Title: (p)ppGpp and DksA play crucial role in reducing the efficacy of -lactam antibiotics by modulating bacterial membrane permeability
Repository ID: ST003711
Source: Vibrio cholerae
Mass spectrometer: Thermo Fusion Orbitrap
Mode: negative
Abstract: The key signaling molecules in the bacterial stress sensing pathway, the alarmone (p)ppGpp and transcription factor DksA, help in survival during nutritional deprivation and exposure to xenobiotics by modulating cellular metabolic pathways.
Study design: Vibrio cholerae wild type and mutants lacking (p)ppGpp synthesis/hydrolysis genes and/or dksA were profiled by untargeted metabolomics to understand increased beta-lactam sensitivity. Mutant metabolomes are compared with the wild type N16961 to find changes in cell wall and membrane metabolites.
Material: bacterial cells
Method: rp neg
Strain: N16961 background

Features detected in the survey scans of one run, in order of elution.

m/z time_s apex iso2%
104.9279 3 2.7e4 -
240.9110 3 2.7e4 -
196.8849 3 2.4e4 -
205.9233 3 2.4e4 -
408.8233 7 2.9e4 -
157.9311 7 3.4e3 -
346.8903 8 9.6e3 -
215.8804 8 8.9e3 -
398.7946 8 6.0e3 -
407.8264 8 5.9e3 -
177.9130 8 5.4e3 -
471.8371 8 3.9e3 -
191.8550 10 1.9e4 -
182.9000 10 5.7e3 -
372.8964 10 4.3e3 -
265.8774 10 3.0e3 -
557.8116 12 5.7e3 -
382.5507 12 5.3e3 -
342.8774 12 4.7e3 -
412.8525 12 4.1e3 -
608.8090 12 4.1e3 -
476.8296 12 4.1e3 -
127.0399 12 3.9e3 -
288.9145 12 2.9e3 -
474.8341 14 8.1e3 -
159.9468 14 6.1e3 -
124.0402 14 3.8e3 -
185.9474 14 3.4e3 -
384.8625 16 7.2e3 -
73.0293 16 4.4e3 -
327.9070 16 4.0e3 -
216.8842 16 3.9e3 -
401.8525 16 3.6e3 -
115.0147 17 4.3e3 -
147.0297 17 4.2e3 -
342.8361 17 3.9e3 -
410.8235 17 3.4e3 -
117.9285 19 2.9e4 -
168.9489 19 4.5e3 -
113.0606 19 4.4e3 -
158.8466 19 4.1e3 -
289.8905 19 3.9e3 -
308.8583 19 3.4e3 -
163.8819 19 3.4e3 -
423.8369 19 3.0e3 -
678.0956 19 2.9e3 -
351.8673 19 2.9e3 -
161.8850 21 8.3e3 -
91.2349 21 6.2e3 -
137.0355 21 3.6e3 -
263.9556 21 3.2e3 -
171.1026 21 2.9e3 -
138.8600 23 6.4e3 -
150.9162 23 5.6e3 -
182.9546 23 4.2e3 -
165.9089 23 3.2e3 -
274.9095 23 3.1e3 -
90.9934 24 1.7e4 -
91.0146 24 1.5e4 -
210.9497 24 8.2e3 -
90.9334 24 6.4e3 -
274.8591 24 5.7e3 -
234.7615 24 5.7e3 -
121.9439 24 5.6e3 -
193.9267 24 3.9e3 -
328.8309 24 3.5e3 -
149.9367 24 3.5e3 -
141.0556 24 3.4e3 -
294.8308 24 3.1e3 -
245.8949 26 2.7e4 -
260.9165 26 2.6e4 -
209.9191 26 2.4e4 -
90.9954 26 8.9e3 -
195.8109 26 8.1e3 -
443.8310 26 8.0e3 -
152.9253 26 7.3e3 -
377.8441 26 6.9e3 -
197.8079 26 6.6e3 -
230.7664 26 5.8e3 -
232.7640 26 5.8e3 -
523.7740 26 5.6e3 -
159.8937 26 4.6e3 -
295.9054 26 4.4e3 -
218.8538 26 4.4e3 -
325.9014 26 4.4e3 -
289.8857 26 4.3e3 -
100.0038 26 3.7e3 -
365.8148 26 3.7e3 -
130.9924 26 3.4e3 -
279.8568 26 3.4e3 -
250.8877 26 3.4e3 -
419.8547 26 2.9e3 -
233.9308 28 3.1e4 -
226.9093 28 3.0e4 -
309.8565 28 2.3e4 -
257.9138 28 2.3e4 -
348.8594 28 2.2e4 -
90.9927 28 2.0e4 -
224.9214 28 1.6e4 -
205.9359 28 1.5e4 -
228.9047 28 1.4e4 -
335.8912 28 1.4e4 -
261.8512 28 1.2e4 -
353.8961 28 1.1e4 -
216.8804 28 1.1e4 -
416.8469 28 1.1e4 -
257.8567 28 9.6e3 -
211.9145 28 9.2e3 -
101.9407 28 8.8e3 -
182.9000 28 8.3e3 -
311.8520 28 8.2e3 -
143.9353 28 7.5e3 -
256.8934 28 7.4e3 -
150.9343 28 6.9e3 -
340.8596 28 6.8e3 -
214.8926 28 6.1e3 -
356.8307 28 5.9e3 -
213.8831 28 5.4e3 -
147.9628 28 5.0e3 -
117.9357 28 4.9e3 -
342.8547 28 4.8e3 -
326.8469 28 3.9e3 -
246.8643 28 3.4e3 -
252.9164 30 3.3e4 -
265.8511 30 2.6e4 -
275.8799 30 2.3e4 -
219.8454 30 2.2e4 -
267.8481 30 1.5e4 -
99.9256 30 1.5e4 -
221.8425 30 1.5e4 -
163.9413 30 1.5e4 -
255.8222 30 1.5e4 -
257.8192 30 1.4e4 -
242.8876 30 1.2e4 -
125.8730 30 1.2e4 -
236.9266 30 8.9e3 -
292.9090 30 6.2e3 -
103.0035 30 6.1e3 -
189.8706 30 5.0e3 -
259.8164 30 4.9e3 -
241.8826 30 4.3e3 -
366.8699 30 4.2e3 -
144.9233 31 3.2e4 -
114.9339 31 3.0e4 -
229.8743 31 3.0e4 -
227.8944 31 2.2e4 -
118.9267 31 1.7e4 -
135.9019 31 1.7e4 -
291.8838 31 1.6e4 -
231.8714 31 1.2e4 -
277.8768 31 9.3e3 -
333.8949 31 8.9e3 -
199.8994 31 7.9e3 -
324.8824 31 7.9e3 -
116.9207 31 6.9e3 -
292.8964 31 6.7e3 -
90.7733 31 6.5e3 -
277.9061 31 6.3e3 -
208.9317 31 5.1e3 -
330.8994 33 1.1e4 -
119.9468 39 3.1e4 -
223.8315 42 3.2e4 -
331.8294 42 3.0e4 -
329.8324 42 2.6e4 -
110.9851 42 2.2e4 -
98.9737 42 2.0e4 -
199.0012 42 1.5e4 -
196.8948 44 3.0e4 -
164.8393 44 2.3e4 -
273.0383 44 1.7e4 -
316.7072 44 1.3e4 -
138.9800 44 1.3e4 -
458.9477 44 1.0e4 -
166.8348 44 9.7e3 -
154.8984 44 9.6e3 -
162.8422 46 3.1e4 -
195.0511 46 2.1e4 -
207.0510 46 9.2e3 -
91.0135 46 8.5e3 -
211.8741 46 7.5e3 -
628.0566 47 2.7e4 -
427.8771 47 1.3e4 -
272.0002 47 1.2e4 -
128.8813 47 9.7e3 -
188.8660 47 5.9e3 -
227.8945 49 3.4e4 -
224.8270 49 3.4e4 -
201.0881 49 3.3e4 -
135.9018 49 3.1e4 -
702.1952 49 3.1e4 -
827.2682 49 2.6e4 -
241.8922 49 2.4e4 -
149.0455 49 2.3e4 -
127.8701 49 2.2e4 -
334.1258 49 2.1e4 -
342.0598 49 2.1e4 -
203.8443 49 1.9e4 -
873.2738 49 1.7e4 -
209.0668 49 1.4e4 -
658.9863 49 1.3e4 -
